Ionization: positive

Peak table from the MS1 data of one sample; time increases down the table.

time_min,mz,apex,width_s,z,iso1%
17.76,627.569,4.9e1,4,-,-
17.76,567.564,4.6e1,8,-,-
17.76,599.532,4.4e1,10,-,-
17.76,545.471,3.0e1,8,-,-
17.76,757.653,2.2e1,4,-,-
17.77,563.526,5.3e1,16,-,-
17.77,525.521,3.3e1,5,-,-
17.77,736.698,2.8e1,4,-,-
17.77,570.608,2.4e1,4,-,-
17.77,341.278,1.5e1,4,-,-
17.77,236.979,1.0e1,4,-,-
17.77,683.641,4.9e1,4,-,-
17.77,698.635,4.3e1,4,-,-
17.77,597.508,2.8e1,3,-,-
17.77,313.243,2.5e1,8,-,-
17.77,487.377,2.4e1,5,-,-
17.77,703.546,2.2e1,5,-,-
17.77,527.423,1.6e1,4,-,-
17.78,600.544,4.3e1,7,-,-
17.78,907.542,4.1e1,3,-,-
17.78,685.646,3.7e1,5,-,-
17.78,261.140,1.6e1,5,-,-
17.79,688.665,4.7e1,3,-,-
17.79,653.645,3.9e1,4,-,-
17.80,528.860,2.7e1,4,-,-
17.82,493.733,3.5e1,3,-,-
17.82,178.997,3.3e1,4,-,-
17.83,201.982,4.6e1,3,-,-
17.83,139.930,3.9e1,3,-,-
17.83,108.964,2.9e1,5,-,-
17.83,195.998,2.3e1,4,-,-
17.83,230.876,2.2e1,3,-,-
17.83,215.894,2.9e1,5,-,-
17.83,475.731,2.8e1,6,-,-
17.83,139.472,2.1e1,5,-,-
17.83,403.816,1.7e1,4,-,-
17.84,159.968,4.2e1,3,-,-
17.84,130.011,2.6e1,4,-,-
17.85,420.787,3.3e1,5,-,-
17.86,114.974,3.8e1,5,-,-
17.86,140.958,3.4e1,5,-,-
17.86,199.987,3.0e1,3,-,-
17.87,430.736,1.8e1,5,-,-
17.88,396.742,4.4e1,5,-,-
17.88,353.836,4.8e1,4,-,-
17.88,250.881,1.3e1,4,-,-
17.88,549.676,1.2e1,4,-,-
17.89,133.934,3.2e1,4,-,-
17.90,201.980,4.4e1,3,-,-
17.90,348.792,2.2e1,3,-,-
17.90,320.881,1.7e1,6,-,-
17.92,125.971,2.9e1,5,-,-
17.92,158.003,2.8e1,3,-,-
17.92,421.793,2.3e1,3,-,-
17.92,109.023,1.6e1,11,-,-
17.92,149.994,1.0e1,4,-,-
17.93,126.967,3.2e1,7,-,-
17.93,130.014,2.1e1,10,-,-
17.93,230.887,2.0e1,5,-,-
17.94,143.963,3.9e1,4,-,-
17.94,490.811,1.2e1,6,-,-
17.94,112.522,9.3e0,4,-,-
17.94,299.905,3.7e1,7,-,-
17.94,184.981,3.4e1,5,-,-
17.94,163.999,1.9e1,3,-,-
17.94,152.998,1.5e1,4,-,-
17.94,143.047,9.1e0,3,-,-
17.95,156.971,4.8e1,7,-,-
17.95,110.522,3.7e1,13,-,-
17.95,136.466,1.5e1,8,-,-
17.95,523.726,9.1e0,5,-,-
17.96,494.818,3.3e1,8,-,-
17.96,125.472,1.8e1,9,-,-
17.96,122.966,1.0e1,5,-,-
17.97,146.975,2.7e1,9,-,-
17.97,127.967,2.2e1,5,-,-
17.97,180.994,1.5e1,3,-,-
17.98,217.864,1.8e1,3,-,-
17.98,409.788,1.1e1,8,-,-
17.99,525.719,2.4e1,5,-,-
17.99,334.806,9.1e0,4,-,-
17.99,263.874,4.0e1,8,-,-
17.99,276.902,2.8e1,3,-,-
17.99,127.460,1.8e1,8,-,-
17.99,208.418,1.3e1,5,-,-
17.99,206.437,1.1e1,5,-,-
17.99,285.898,1.1e1,5,-,-
18.00,512.828,3.1e1,4,-,-
18.00,230.894,2.0e1,9,-,-
18.00,421.809,1.7e1,5,-,-
18.00,510.824,9.1e0,5,-,-
18.01,300.903,2.3e1,5,-,-
18.01,138.999,2.0e1,4,-,-
18.01,160.975,1.4e1,6,-,-
18.01,125.475,1.0e1,4,-,-
18.01,245.875,9.5e0,3,-,-
18.02,509.723,2.4e1,5,-,-
18.02,478.733,1.2e1,4,-,-
18.02,289.892,1.2e1,7,-,-
18.03,259.890,4.4e1,4,-,-
18.03,156.972,4.0e1,6,-,-
18.03,318.802,2.9e1,4,-,-
18.03,137.995,1.8e1,5,-,-
18.04,140.964,2.1e1,6,-,-
18.04,288.894,2.0e1,14,-,-
18.04,111.523,1.1e1,7,-,-
18.04,478.720,1.0e1,8,-,-
18.04,334.785,9.2e0,3,-,-
18.04,247.957,9.1e0,4,-,-
18.05,361.805,1.7e1,4,-,-
18.05,143.043,1.1e1,4,-,-
18.05,146.982,1.8e1,4,-,-
18.05,180.990,1.1e1,4,-,-
18.06,141.000,1.6e1,6,-,-
18.07,260.880,2.4e1,3,-,-
18.08,435.726,1.3e1,4,-,-
18.08,293.859,1.1e1,5,-,-
18.09,247.875,2.1e1,5,-,-
18.09,238.374,1.5e1,11,-,-
18.09,235.878,1.3e1,5,-,-
18.09,176.976,1.0e1,5,-,-
18.10,117.940,3.3e1,24,-,-
18.10,480.727,3.1e1,16,-,-
18.10,247.871,2.4e1,4,-,-
18.10,453.783,4.3e1,6,-,-
18.10,158.006,2.4e1,8,-,-
18.10,180.992,1.2e1,6,-,-
18.10,172.961,9.6e0,4,-,-
18.10,103.964,8.5e0,6,-,-
18.11,410.789,1.4e1,4,-,-
18.12,318.800,3.4e1,9,-,-
18.12,276.904,3.3e1,4,-,-
18.12,414.753,1.2e1,6,-,-
18.13,509.728,2.8e1,9,-,-
18.13,406.796,1.8e1,7,-,-
18.13,144.982,1.7e1,8,-,-
18.13,183.994,1.5e1,8,-,-
18.13,247.952,9.3e0,6,-,-
18.14,262.867,2.7e1,8,-,-
18.15,259.898,4.1e1,8,-,-
18.15,169.984,2.8e1,5,-,-
18.15,112.019,2.1e1,4,-,-
18.15,131.931,1.4e1,4,-,-
18.15,261.870,9.1e0,5,-,-
18.16,409.798,1.4e1,5,-,-
18.16,310.848,9.1e0,5,-,-
18.16,147.968,2.2e1,4,-,-
18.17,156.972,2.4e1,5,-,-
18.17,285.891,1.6e1,3,-,-
18.17,264.881,1.1e1,4,-,-
18.17,295.884,1.0e1,5,-,-
18.18,241.891,2.4e1,4,-,-
18.19,158.008,1.5e1,9,-,-
18.20,115.971,4.1e1,8,-,-
18.20,263.871,3.8e1,16,-,-
18.20,303.891,2.9e1,10,-,-
18.20,276.901,2.6e1,5,-,-
18.20,108.965,9.1e0,15,-,-
18.21,244.874,3.1e1,14,-,-
18.22,129.963,1.5e1,6,-,-
18.24,184.988,1.9e1,4,-,-
18.24,235.878,1.6e1,5,-,-
18.25,276.907,2.0e1,4,-,-
18.25,105.963,8.6e0,3,-,-
18.26,111.024,2.8e1,11,-,-
18.26,117.935,2.3e1,4,-,-
18.26,509.732,1.3e1,5,-,-
18.26,131.976,1.3e1,6,-,-
18.26,137.964,8.7e0,4,-,-
18.27,100.938,1.6e1,10,-,-
18.27,126.963,1.2e1,4,-,-
18.27,218.872,1.1e1,8,-,-
18.28,263.871,3.9e1,11,-,-
18.28,112.957,2.7e1,7,-,-
18.28,304.893,2.5e1,10,-,-
18.28,193.922,1.7e1,6,-,-
18.30,145.934,3.3e1,5,-,-
18.31,110.019,2.5e1,6,-,-
18.33,145.939,4.1e1,6,-,-
18.33,118.947,2.3e1,6,-,-
18.33,156.973,1.8e1,6,-,-
18.34,149.959,1.4e1,5,-,-
18.35,143.966,4.7e1,8,-,-
18.35,241.893,1.7e1,8,-,-
18.37,100.512,1.0e1,7,-,-
18.38,276.900,2.0e1,4,-,-
18.38,512.819,1.0e1,2,-,-
18.39,143.963,4.2e1,7,-,-
18.39,112.961,2.5e1,10,-,-
18.40,115.969,2.4e1,10,-,-
18.40,236.948,1.0e1,4,-,-
18.40,101.972,1.0e1,3,-,-
18.41,145.934,3.2e1,4,-,-
18.42,363.795,2.3e1,4,-,-
18.42,172.004,9.1e0,5,-,-
18.42,149.956,9.1e0,3,-,-
18.43,135.953,1.8e1,10,-,-
18.43,138.978,1.4e1,6,-,-
18.45,235.877,1.3e1,6,-,-
18.46,259.893,1.8e1,5,-,-
18.48,303.894,1.6e1,4,-,-
18.51,111.970,1.9e1,5,-,-
18.51,247.870,9.1e0,3,-,-
18.53,117.939,3.6e1,20,-,-
18.53,241.884,1.6e1,6,-,-
18.53,163.943,1.1e1,19,-,-
18.54,158.007,1.5e1,4,-,-
18.54,139.968,3.5e1,16,-,-
18.54,159.975,2.6e1,4,-,-
18.54,114.972,2.5e1,9,-,-
18.57,143.967,4.1e1,8,-,-
18.57,159.971,2.7e1,3,-,-
18.57,115.968,1.6e1,4,-,-
18.59,263.873,2.2e1,4,-,-
18.59,408.794,1.9e1,4,-,-
18.60,182.984,3.3e1,2,-,-
18.61,143.964,4.3e1,12,-,-
18.62,101.967,1.0e1,3,-,-
18.62,126.967,1.0e1,5,-,-
18.63,163.943,1.4e1,3,-,-
18.63,241.889,1.3e1,7,-,-
18.64,115.972,1.0e1,3,-,-
18.66,142.964,3.9e1,10,-,-
18.67,145.935,4.2e1,14,-,-
18.67,111.972,1.3e1,5,-,-
18.68,186.961,3.7e1,10,-,-
18.69,154.979,1.7e1,4,-,-
18.70,193.926,1.1e1,3,-,-
18.71,107.955,2.0e1,11,-,-
18.72,112.959,1.8e1,3,-,-
18.72,158.007,1.3e1,13,-,-
18.72,156.971,9.4e0,4,-,-
18.73,146.942,3.0e1,13,-,-
18.75,163.945,1.6e1,7,-,-
18.77,142.968,3.1e1,4,-,-
18.77,100.935,2.5e1,10,-,-
18.79,145.959,1.3e1,3,-,-
18.80,246.867,2.1e1,8,-,-
18.80,408.795,1.2e1,8,-,-
18.82,139.970,2.9e1,12,-,-
18.85,143.963,3.6e1,5,-,-
18.85,107.956,2.5e1,6,-,-
18.85,101.965,8.7e0,5,-,-
18.86,146.943,2.6e1,6,-,-
18.87,186.964,3.3e1,18,-,-
18.87,408.787,1.4e1,11,-,-
18.87,140.966,1.3e1,3,-,-
18.87,112.958,1.0e1,9,-,-
18.88,163.943,1.2e1,6,-,-
18.90,142.967,2.3e1,3,-,-
18.90,114.972,1.6e1,3,-,-
18.91,130.971,4.6e1,28,-,-
18.92,246.873,2.3e1,11,-,-
18.92,241.888,1.4e1,12,-,-
18.93,101.969,8.3e0,6,-,-
18.94,408.799,1.3e1,5,-,-
18.95,100.936,1.9e1,6,-,-
18.98,145.935,3.8e1,9,-,-
18.98,246.867,1.8e1,5,-,-
19.00,143.964,3.3e1,4,-,-
19.00,217.864,8.3e0,4,-,-
19.01,146.941,2.7e1,8,-,-
19.01,235.878,1.1e1,6,-,-
19.01,453.789,1.0e1,6,-,-
19.02,100.934,2.2e1,15,-,-
19.02,139.972,1.9e1,7,-,-
19.03,258.889,2.4e1,6,-,-
19.03,106.994,1.1e1,5,-,-
19.04,163.946,1.9e1,6,-,-
19.04,145.966,1.4e1,5,-,-
19.04,114.971,1.5e1,3,-,-
19.06,408.786,1.3e1,5,-,-
19.07,116.953,8.1e0,4,-,-
19.08,143.966,2.5e1,6,-,-
19.08,263.872,1.5e1,4,-,-
19.08,235.873,9.1e0,4,-,-
19.10,139.968,1.8e1,16,-,-
19.10,154.973,9.1e0,5,-,-
19.12,149.956,1.1e1,6,-,-
19.15,186.964,2.8e1,5,-,-
19.16,156.971,9.1e0,3,-,-
19.18,143.963,3.2e1,8,-,-
19.18,163.949,1.6e1,5,-,-
19.21,159.976,1.2e1,4,-,-
19.21,241.894,8.1e0,10,-,-
19.23,100.940,1.0e1,3,-,-
19.28,408.802,1.3e1,6,-,-
19.30,186.964,2.5e1,7,-,-
19.30,100.936,1.7e1,7,-,-
19.31,163.943,1.6e1,5,-,-
19.31,182.962,9.1e0,3,-,-
19.32,111.028,9.1e0,6,-,-
19.34,262.872,1.3e1,7,-,-
19.35,130.969,3.3e1,11,-,-
19.36,158.007,9.1e0,7,-,-
19.38,263.873,1.4e1,7,-,-
19.41,195.916,1.3e1,5,-,-
